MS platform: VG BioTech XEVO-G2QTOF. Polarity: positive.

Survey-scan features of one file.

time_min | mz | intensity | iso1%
5.63 | 283.203 | 2.6e2 | -
5.63 | 217.197 | 2.6e2 | -
5.63 | 552.292 | 2.2e2 | -
5.63 | 139.112 | 1.6e2 | -
5.65 | 1071.507 | 6.8e2 | -
5.65 | 269.224 | 6.2e2 | -
5.65 | 551.232 | 6.1e2 | -
5.65 | 492.242 | 6.1e2 | -
5.65 | 417.244 | 2.9e2 | -
5.65 | 158.958 | 2.3e2 | -
5.65 | 224.169 | 2.2e2 | -
5.65 | 183.134 | 1.5e2 | -
5.67 | 127.039 | 6.8e2 | -
5.67 | 367.120 | 3.1e2 | -
5.67 | 549.277 | 2.9e2 | -
5.67 | 535.283 | 2.4e2 | -
5.67 | 311.238 | 1.6e2 | -
5.67 | 227.180 | 1.6e2 | -
5.71 | 303.232 | 6.0e2 | -
5.71 | 535.234 | 5.9e2 | -
5.71 | 109.027 | 4.2e2 | -
5.71 | 259.207 | 3.9e2 | -
5.71 | 365.144 | 3.9e2 | -
5.71 | 145.049 | 1.7e2 | -
5.74 | 171.103 | 7.1e2 | -
5.74 | 256.214 | 4.0e2 | -
5.74 | 590.282 | 3.3e2 | -
5.74 | 271.209 | 2.8e2 | -
5.74 | 319.226 | 2.2e2 | -
5.76 | 551.285 | 6.5e2 | -
5.76 | 231.177 | 5.4e2 | -
5.76 | 576.298 | 5.0e2 | -
5.76 | 553.301 | 2.9e2 | -
5.76 | 591.269 | 2.3e2 | -
5.76 | 535.313 | 1.7e2 | -
5.78 | 133.100 | 6.5e2 | -
5.78 | 201.164 | 6.3e2 | -
5.78 | 149.131 | 4.6e2 | -
5.78 | 147.116 | 3.6e2 | -
5.78 | 135.116 | 2.7e2 | -
5.78 | 569.285 | 1.5e2 | -
5.78 | 157.102 | 1.4e2 | -
5.80 | 109.101 | 5.0e2 | -
5.80 | 1333.615 | 5.0e2 | -
5.80 | 766.359 | 2.8e2 | -
5.80 | 275.199 | 2.6e2 | -
5.80 | 143.104 | 2.5e2 | -
5.80 | 269.188 | 2.0e2 | -
5.80 | 153.129 | 1.5e2 | -
5.80 | 125.060 | 1.3e2 | -
5.80 | 81.070 | 1.2e2 | -
5.85 | 265.159 | 7.5e2 | -
5.85 | 602.273 | 3.8e2 | -
5.85 | 689.343 | 2.3e2 | -
5.85 | 363.129 | 2.3e2 | -
5.85 | 705.334 | 2.0e2 | -
5.87 | 1092.515 | 6.6e2 | -
5.87 | 623.199 | 4.3e2 | -
5.87 | 532.330 | 2.6e2 | -
5.87 | 602.249 | 2.2e2 | -
5.87 | 525.230 | 1.6e2 | -
5.90 | 570.225 | 6.1e2 | -
5.90 | 574.276 | 3.3e2 | -
5.90 | 107.085 | 3.3e2 | -
5.90 | 431.223 | 3.2e2 | -
5.92 | 270.229 | 4.4e2 | -
5.92 | 643.387 | 1.7e2 | -
5.96 | 583.232 | 1.7e2 | -
5.97 | 535.287 | 7.3e2 | 34
5.97 | 455.276 | 3.0e2 | -
5.97 | 267.177 | 2.3e2 | -
5.97 | 241.193 | 4.2e2 | -
5.97 | 601.304 | 2.5e2 | -
5.97 | 530.304 | 2.1e2 | -
5.97 | 467.255 | 1.6e2 | -
5.97 | 517.287 | 1.4e2 | -
5.98 | 259.204 | 4.1e2 | -
5.98 | 381.127 | 2.3e2 | -
5.98 | 765.363 | 2.1e2 | -
5.98 | 616.365 | 1.7e2 | -
5.98 | 135.114 | 1.5e2 | -
5.98 | 187.147 | 1.3e2 | -
5.99 | 457.292 | 5.4e2 | -
5.99 | 259.208 | 4.7e2 | -
5.99 | 231.045 | 3.4e2 | -
5.99 | 459.296 | 3.0e2 | -
6.00 | 459.312 | 5.1e2 | -
6.00 | 705.357 | 3.6e2 | -
6.00 | 231.054 | 2.2e2 | -
6.00 | 784.394 | 1.6e2 | -
6.00 | 169.977 | 1.4e2 | -
6.01 | 707.373 | 4.4e2 | -
6.01 | 709.389 | 3.5e2 | -
6.01 | 710.385 | 3.5e2 | -
6.01 | 425.308 | 3.5e2 | -
6.01 | 708.366 | 2.4e2 | -
6.01 | 673.353 | 2.1e2 | -
6.01 | 547.303 | 1.9e2 | -
6.01 | 440.297 | 1.7e2 | -
6.01 | 440.272 | 1.7e2 | -
